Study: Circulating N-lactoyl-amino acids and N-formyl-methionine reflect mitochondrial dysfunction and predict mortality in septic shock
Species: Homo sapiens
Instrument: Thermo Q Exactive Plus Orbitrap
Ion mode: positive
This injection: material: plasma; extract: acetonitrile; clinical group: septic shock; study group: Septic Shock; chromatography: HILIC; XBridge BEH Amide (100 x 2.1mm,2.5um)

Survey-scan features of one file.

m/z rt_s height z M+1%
390.009 276 8.8e5 - -
503.615 276 6.3e5 1 17
440.006 276 5.9e5 - -
433.999 276 5.0e5 - -
224.116 276 3.5e5 - -
126.012 276 3.4e5 - -
532.093 276 3.1e5 1 45
227.005 276 3.1e5 - -
258.024 276 2.2e5 - -
773.155 276 2.0e5 - -
184.528 276 2.0e5 - -
243.066 276 1.5e5 - -
585.117 276 1.5e5 - -
352.053 276 1.1e5 - -
491.114 277 6.4e5 - -
983.239 277 6.0e5 - -
732.185 277 5.5e5 2 59
338.236 277 3.8e5 - -
118.129 277 3.3e5 - -
125.004 277 3.0e5 - -
324.058 277 2.3e5 - -
104.102 277 2.2e5 - -
364.252 277 2.2e5 - -
156.022 277 2.0e5 - -
920.131 277 1.7e5 - -
471.560 277 1.4e5 - -
183.034 277 1.0e5 - -
85.088 277 9.5e4 - -
598.211 278 8.2e5 - -
961.257 278 3.7e5 - -
236.162 278 3.7e5 - -
249.181 278 3.0e5 - -
117.389 278 2.1e5 - -
118.789 278 2.0e5 - -
222.183 278 1.6e5 - -
158.040 278 1.6e5 - -
156.011 278 1.0e5 - -
299.137 280 9.5e5 - -
378.260 280 5.2e5 - -
262.178 280 4.9e5 - -
404.275 280 3.3e5 - -
328.139 280 3.0e5 - -
772.156 280 1.7e5 - -
81.045 280 1.5e5 - -
258.144 280 1.2e5 - -
182.058 281 6.4e5 - -
317.207 281 2.0e5 - -
334.159 281 1.9e5 - -
525.096 281 1.8e5 - -
248.199 281 1.2e5 - -
314.147 281 8.8e4 - -
104.103 282 5.6e5 - -
128.953 282 4.6e5 - -
88.076 283 4.1e5 - -
605.624 283 3.0e5 2 73
98.096 283 1.8e5 - -
178.086 283 1.2e5 - -
708.135 284 6.4e5 1 44
203.150 284 2.6e5 - -
200.997 284 1.2e5 - -
94.065 284 9.5e4 - -
201.044 284 9.2e4 - -
242.019 284 8.7e4 - -
177.134 286 8.4e5 - -
307.026 286 3.7e5 - -
148.114 286 3.2e5 - -
179.005 286 2.6e5 - -
913.155 286 1.8e5 1 53
258.109 286 1.7e5 - -
243.984 286 1.7e5 - -
623.046 286 1.6e5 - -
126.066 286 1.3e5 - -
686.153 286 1.3e5 - -
293.057 286 1.3e5 - -
648.335 286 1.0e5 - -
614.107 286 7.1e4 - -
356.141 286 6.9e4 - -
178.036 286 4.6e4 - -
228.010 287 4.8e5 - -
118.065 287 4.3e5 - -
183.078 287 4.2e5 - -
121.065 287 3.8e5 - -
433.031 287 3.1e5 - -
427.023 287 2.9e5 - -
799.109 287 2.1e5 - -
220.037 287 1.9e5 - -
636.087 287 1.3e5 - -
350.121 287 1.3e5 - -
408.099 287 1.3e5 - -
495.075 287 1.0e5 - -
616.070 287 7.4e4 - -
407.075 288 7.2e5 - -
107.049 288 2.5e5 - -
241.079 288 2.1e5 - -
134.118 288 2.0e5 - -
413.083 288 1.9e5 - -
349.073 288 1.8e5 - -
613.094 288 1.6e5 - -
550.194 288 1.6e5 - -
134.060 288 1.5e5 - -
103.054 288 1.4e5 - -
120.102 288 1.1e5 - -
579.151 288 9.7e4 - -
101.071 288 8.6e4 - -
98.096 288 7.8e4 - -
375.129 288 7.4e4 - -
412.087 288 7.3e4 - -
185.004 288 6.3e4 - -
133.097 288 5.9e4 - -
390.105 289 6.9e5 - -
469.286 289 4.6e5 2 63
408.073 289 4.3e5 1 27
406.079 289 2.8e5 - -
577.087 289 2.3e5 - -
472.296 289 2.2e5 - -
160.037 289 2.1e5 - -
245.948 289 2.0e5 - -
319.107 289 1.5e5 - -
468.788 289 1.1e5 - -
216.027 289 1.0e5 - -
246.108 289 1.0e5 - -
187.108 289 9.8e4 - -
194.045 289 8.1e4 - -
348.077 289 7.1e4 - -
291.105 289 6.7e4 - -
279.084 289 6.1e4 - -
170.092 289 5.1e4 - -
372.066 290 8.8e5 1 15
328.102 290 8.1e5 1 15
136.043 290 3.1e5 - -
201.984 290 2.2e5 - -
103.087 290 1.7e5 - -
169.058 290 1.4e5 - -
388.040 290 9.7e4 - -
190.107 290 7.4e4 - -
373.160 290 7.4e4 - -
375.261 290 5.9e4 - -
175.071 290 5.3e4 - -
386.156 291 7.0e5 1 15
118.101 291 2.5e5 - -
118.070 291 1.8e5 - -
519.063 291 1.7e5 - -
110.060 291 1.3e5 - -
141.066 291 1.2e5 - -
475.191 291 8.2e4 - -
110.071 291 7.2e4 - -
472.798 291 6.0e4 - -
198.021 291 5.1e4 - -
119.084 293 6.7e5 - -
497.081 293 3.7e5 - -
162.050 293 3.2e5 - -
74.024 293 2.4e5 - -
307.096 293 1.4e5 - -
198.053 293 1.3e5 - -
161.094 293 1.2e5 - -
159.113 293 1.2e5 - -
73.078 293 1.2e5 - -
98.035 293 9.2e4 - -
453.117 293 8.8e4 - -
170.079 293 8.7e4 - -
337.142 293 7.6e4 - -
96.081 293 7.4e4 - -
337.109 293 6.1e4 - -
172.097 293 5.4e4 - -
118.000 293 5.3e4 - -
130.159 293 5.2e4 - -
408.180 293 4.5e4 - -
329.006 293 3.2e4 - -
243.101 294 8.7e5 1 8
398.033 294 6.6e5 - -
420.015 294 4.6e5 - -
130.050 294 3.5e5 - -
475.064 294 2.7e5 - -
295.000 294 2.0e5 - -
545.030 294 1.6e5 - -
167.049 294 1.4e5 - -
127.021 294 1.4e5 - -
463.979 294 1.3e5 - -
454.601 294 1.2e5 - -
354.077 294 9.7e4 - -
260.053 294 9.6e4 - -
174.014 294 8.6e4 - -
143.049 294 8.1e4 - -
245.083 294 7.0e4 - -
224.095 294 6.7e4 - -
187.071 294 5.0e4 - -
124.039 294 4.8e4 - -
123.055 294 4.5e4 - -
222.097 294 4.2e4 - -
88.112 294 3.6e4 - -
327.046 294 3.4e4 - -
262.165 295 9.3e5 - -
381.106 295 7.1e5 1 20
273.018 295 2.1e5 - -
441.997 295 2.1e5 - -
251.037 295 2.1e5 - -
99.067 295 1.8e5 - -
108.011 295 1.7e5 - -
85.028 295 1.6e5 - -
163.978 295 1.2e5 - -
175.119 295 4.6e4 - -
316.137 296 8.6e5 1 12
294.155 296 5.6e5 - -
359.124 296 4.0e5 - -
397.080 296 3.8e5 - -
322.157 296 3.4e5 - -
316.982 296 2.9e5 - -
171.076 296 2.1e5 - -
114.055 296 2.0e5 - -
497.046 296 1.7e5 - -
145.134 296 1.6e5 - -
286.107 296 1.3e5 - -
150.000 296 1.2e5 - -
332.111 296 1.2e5 - -
610.976 296 9.3e4 - -
360.112 296 8.4e4 - -
332.956 296 7.7e4 - -
171.982 296 7.2e4 - -
134.081 296 6.4e4 - -
431.165 296 4.6e4 - -
87.046 296 3.2e4 - -
196.023 297 7.4e5 - -
350.049 297 3.7e5 - -
185.960 297 2.9e5 - -
184.091 297 2.5e5 - -
300.175 297 2.1e5 - -
174.112 297 1.7e5 - -
408.007 297 1.2e5 - -
221.076 297 7.2e4 - -
375.098 297 7.0e4 - -
100.039 297 3.7e4 - -
206.136 299 8.5e5 - -
205.121 299 8.2e5 - -
131.090 299 6.5e5 - -
128.954 299 4.7e5 - -
104.992 299 4.6e5 - -
208.140 299 4.6e5 - -
102.091 299 3.3e5 - -
242.079 299 2.2e5 - -
262.069 299 1.4e5 - -
210.161 299 1.1e5 - -
117.066 299 9.8e4 - -
126.055 299 8.4e4 - -
213.179 299 7.7e4 - -
146.980 299 7.2e4 - -
214.090 299 6.7e4 - -
184.058 300 3.8e5 - -
252.115 300 3.8e5 - -
245.098 300 1.3e5 - -
201.074 300 8.7e4 - -
141.066 301 7.4e5 - -
167.031 301 6.0e5 - -
166.084 301 4.3e5 - -
116.112 301 3.3e5 - -
413.083 301 2.7e5 - -
286.119 301 2.2e5 - -
288.087 301 1.2e5 - -
572.235 301 1.1e5 - -
95.060 301 1.0e5 - -
429.058 301 8.0e4 - -
175.108 302 7.0e5 - -
251.137 302 6.8e5 - -
208.094 302 5.5e5 - -
233.063 302 4.9e5 - -
195.074 302 4.9e5 - -
503.114 302 3.3e5 - -
197.090 302 3.0e5 - -
430.161 302 2.7e5 - -
408.074 302 2.6e5 - -
204.030 302 2.4e5 - -
359.135 302 2.4e5 - -
443.166 302 1.9e5 - -
134.092 302 1.8e5 - -
386.124 302 1.4e5 - -
501.198 302 1.2e5 - -
289.071 302 1.1e5 - -
360.126 302 1.0e5 - -
131.083 302 9.6e4 - -
135.081 302 6.6e4 - -
225.207 302 4.8e4 - -
199.069 303 2.4e5 - -
541.083 303 2.1e5 - -
115.392 303 1.4e5 - -
219.047 303 1.4e5 - -
116.756 303 1.4e5 - -
230.133 303 1.2e5 - -
547.103 303 8.3e4 - -
394.153 303 6.3e4 - -
145.097 304 9.8e5 - -
158.067 304 6.7e5 - -
264.570 304 5.9e5 - -
123.044 304 5.8e5 - -
294.155 304 5.2e5 1 17
390.105 304 4.2e5 - -
157.097 304 3.5e5 - -
166.086 304 3.1e5 - -
247.059 304 2.9e5 - -
108.048 304 2.6e5 - -
176.128 304 2.6e5 - -
102.055 304 2.2e5 - -
98.060 304 2.2e5 - -
249.096 304 2.0e5 - -
528.133 304 2.0e5 - -
218.092 304 1.5e5 - -
187.071 304 1.3e5 - -
418.131 304 1.2e5 - -
177.087 304 1.2e5 - -
103.050 304 1.1e5 - -
113.071 304 8.8e4 - -
305.082 304 7.1e4 - -
225.068 304 6.4e4 - -
71.062 304 5.8e4 - -
395.156 306 5.3e5 - -
221.063 306 5.2e5 - -
118.123 306 5.2e5 - -
227.083 306 3.2e5 - -
161.128 306 3.1e5 - -
174.087 306 2.9e5 - -
254.066 306 2.6e5 - -
152.071 306 2.2e5 - -
567.277 306 2.2e5 - -
230.113 306 1.6e5 - -
388.132 306 1.6e5 - -
178.071 306 1.2e5 - -
196.082 306 1.2e5 - -
302.072 306 1.2e5 - -
95.049 306 1.0e5 - -
188.071 306 9.9e4 - -
163.079 306 8.7e4 - -
217.118 306 8.6e4 - -
408.179 306 6.7e4 - -
239.106 307 3.7e5 - -
82.945 307 2.0e5 - -
319.107 307 1.4e5 - -
100.039 307 6.3e4 - -
198.088 308 3.9e5 - -
145.108 308 2.7e5 - -
150.077 308 2.4e5 - -
186.076 308 1.9e5 - -
246.091 308 1.9e5 - -
155.043 308 1.7e5 - -
126.055 308 1.5e5 - -
243.095 308 1.1e5 - -
174.957 308 8.6e4 - -
104.053 308 8.6e4 - -
529.142 308 5.6e4 - -
454.601 309 4.2e5 2 48
119.016 309 3.4e5 - -
115.050 309 2.9e5 - -
133.061 309 2.9e5 - -
224.113 309 2.4e5 - -
221.113 309 2.0e5 - -
331.130 309 1.2e5 - -
137.079 309 1.1e5 - -
87.044 309 9.1e4 - -
142.050 309 5.4e4 - -
392.288 309 4.3e4 - -
104.107 310 9.7e5 - -
163.060 310 9.4e5 1 8
127.039 310 8.8e5 1 7
123.055 310 7.6e5 - -
151.070 310 7.6e5 - -
150.058 310 7.3e5 1 7
161.092 310 6.8e5 - -
147.076 310 5.5e5 - -
517.063 310 5.1e5 - -
102.045 310 4.7e5 - -
130.050 310 4.2e5 - -
144.066 310 3.6e5 - -
109.029 310 3.5e5 - -
203.114 310 3.4e5 - -
177.033 310 3.3e5 - -
169.080 310 2.9e5 - -
245.150 310 2.9e5 - -
334.093 310 2.2e5 - -
144.982 310 2.2e5 - -
84.044 310 2.1e5 - -
366.170 310 2.1e5 - -
392.166 310 2.0e5 - -
111.055 310 2.0e5 - -
133.032 310 1.9e5 - -
119.049 310 1.9e5 - -
185.103 310 1.8e5 - -
337.142 310 1.4e5 - -
150.086 310 1.3e5 - -
271.578 310 1.2e5 - -
81.034 310 1.2e5 - -
438.588 310 1.2e5 - -
415.132 310 1.1e5 - -
275.081 310 1.1e5 - -
201.044 310 8.3e4 - -
128.107 310 8.2e4 - -
340.113 310 7.3e4 - -
175.071 310 5.2e4 - -
72.044 310 4.8e4 - -
155.082 310 4.6e4 - -
279.159 310 4.3e4 - -
158.081 310 4.3e4 - -
97.028 311 9.4e5 - -
370.064 311 8.3e5 - -
